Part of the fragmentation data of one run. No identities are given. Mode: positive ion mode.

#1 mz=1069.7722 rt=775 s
89.059 [7]
133.084 [6]
166.088 [6]
188.101 [5]
245.225 [7]
263.233 [9]
264.242 [7]
307.264 [87]
308.269 [22]
309.277 [8]
592.871 [7]
877.505 [12]
928.127 [6]
1067.713 [9]
1068.264 [9]
1069.769 [100]

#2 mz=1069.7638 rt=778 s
133.084 [6]
147.118 [5]
151.111 [5]
165.130 [5]
245.226 [8]
263.238 [14]
283.178 [5]
307.263 [100]
308.267 [18]
309.278 [14]
319.219 [6]
351.288 [7]
745.418 [5]
877.499 [8]
878.488 [5]
1067.743 [9]
1068.257 [8]
1069.765 [88]

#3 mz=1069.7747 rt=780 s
133.085 [10]
177.115 [6]
245.226 [6]
263.236 [21]
283.174 [4]
289.254 [6]
307.263 [100]
308.267 [32]
309.279 [10]
351.294 [4]
877.501 [12]
921.524 [6]
1067.740 [5]
1067.795 [4]
1068.265 [4]
1069.774 [88]

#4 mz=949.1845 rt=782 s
109.101 [6]
133.085 [6]
165.090 [6]
177.112 [5]
245.227 [11]
263.239 [14]
307.263 [100]
308.264 [14]
309.276 [7]
516.435 [5]
945.683 [8]
946.195 [10]
946.322 [19]
946.664 [23]
946.987 [28]
947.328 [21]
947.664 [8]
949.185 [42]

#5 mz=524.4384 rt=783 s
165.091 [40]
166.097 [6]
191.139 [27]
192.140 [5]
522.595 [100]

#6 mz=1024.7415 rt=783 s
133.086 [13]
151.097 [3]
161.134 [3]
166.090 [5]
177.108 [4]
245.225 [5]
263.238 [12]
281.242 [3]
307.263 [100]
308.267 [18]
309.276 [12]
789.438 [9]
790.455 [3]
1020.708 [12]
1021.038 [9]
1021.391 [4]
1021.707 [4]
1024.734 [58]

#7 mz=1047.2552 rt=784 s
133.088 [10]
177.114 [4]
195.126 [4]
245.226 [5]
263.238 [13]
307.263 [100]
308.266 [18]
309.276 [12]
570.866 [4]
789.447 [4]
833.469 [9]
1043.388 [9]
1043.721 [21]
1044.052 [11]
1044.377 [10]
1044.717 [10]
1045.060 [6]
1047.255 [58]

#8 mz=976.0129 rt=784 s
89.061 [5]
133.085 [11]
177.113 [10]
179.144 [5]
195.124 [8]
239.150 [6]
245.226 [9]
263.238 [17]
264.239 [5]
307.263 [100]
308.265 [22]
309.274 [5]
903.583 [5]
972.214 [6]
972.703 [8]
973.223 [6]
973.717 [5]
976.010 [59]

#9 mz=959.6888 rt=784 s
133.087 [15]
177.113 [5]
245.225 [8]
263.237 [18]
306.211 [6]
307.263 [100]
308.267 [26]
309.276 [10]
443.390 [10]
516.443 [17]
517.444 [5]
847.509 [5]
848.008 [5]
869.530 [7]
870.021 [5]
955.669 [7]
957.673 [5]
959.703 [15]

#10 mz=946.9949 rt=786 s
89.061 [4]
95.087 [3]
109.102 [4]
133.086 [12]
165.092 [9]
177.113 [4]
195.121 [4]
245.227 [8]
263.238 [16]
307.263 [100]
308.267 [24]
309.277 [7]
516.441 [12]
517.445 [6]
816.498 [5]
817.002 [4]
944.809 [4]
946.994 [34]

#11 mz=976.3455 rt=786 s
89.062 [6]
133.086 [13]
177.113 [5]
195.123 [4]
239.149 [9]
245.227 [11]
263.238 [12]
283.175 [4]
306.211 [4]
307.264 [100]
308.269 [22]
309.278 [4]
869.526 [4]
870.033 [3]
903.578 [4]
972.710 [3]
974.672 [4]
976.344 [44]

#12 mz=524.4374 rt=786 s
165.091 [39]
166.095 [5]
191.140 [31]
522.597 [100]

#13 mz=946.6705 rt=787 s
89.061 [4]
133.087 [13]
165.091 [5]
177.113 [8]
245.226 [11]
263.238 [18]
284.196 [4]
307.264 [100]
308.266 [27]
309.276 [8]
516.440 [12]
517.447 [6]
816.494 [6]
816.997 [4]
825.501 [4]
943.117 [4]
943.372 [6]
946.661 [48]

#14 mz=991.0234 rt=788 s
89.061 [6]
95.084 [4]
133.087 [14]
177.113 [12]
239.150 [5]
245.226 [7]
263.238 [19]
264.245 [4]
283.174 [5]
307.264 [100]
308.267 [26]
309.276 [8]
987.402 [6]
987.651 [8]
987.907 [6]
988.998 [6]
989.323 [5]
991.020 [45]

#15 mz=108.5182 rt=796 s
57.938 [35]
72.940 [13]
87.005 [14]
90.949 [28]
96.011 [15]
97.011 [27]
99.948 [100]
102.947 [9]
106.018 [15]

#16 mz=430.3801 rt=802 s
136.089 [2]
137.097 [6]
164.084 [32]
165.090 [100]
166.095 [18]
168.983 [2]
191.110 [4]
203.106 [3]
205.121 [7]
226.899 [3]
292.364 [3]
430.380 [33]

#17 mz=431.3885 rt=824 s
111.118 [4]
121.062 [4]
137.098 [6]
164.086 [9]
165.092 [100]
166.092 [13]
205.122 [4]

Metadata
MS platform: maXis
This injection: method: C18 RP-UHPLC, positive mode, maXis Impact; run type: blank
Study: GFOP - Food - Plate8 normalLQ
Accession: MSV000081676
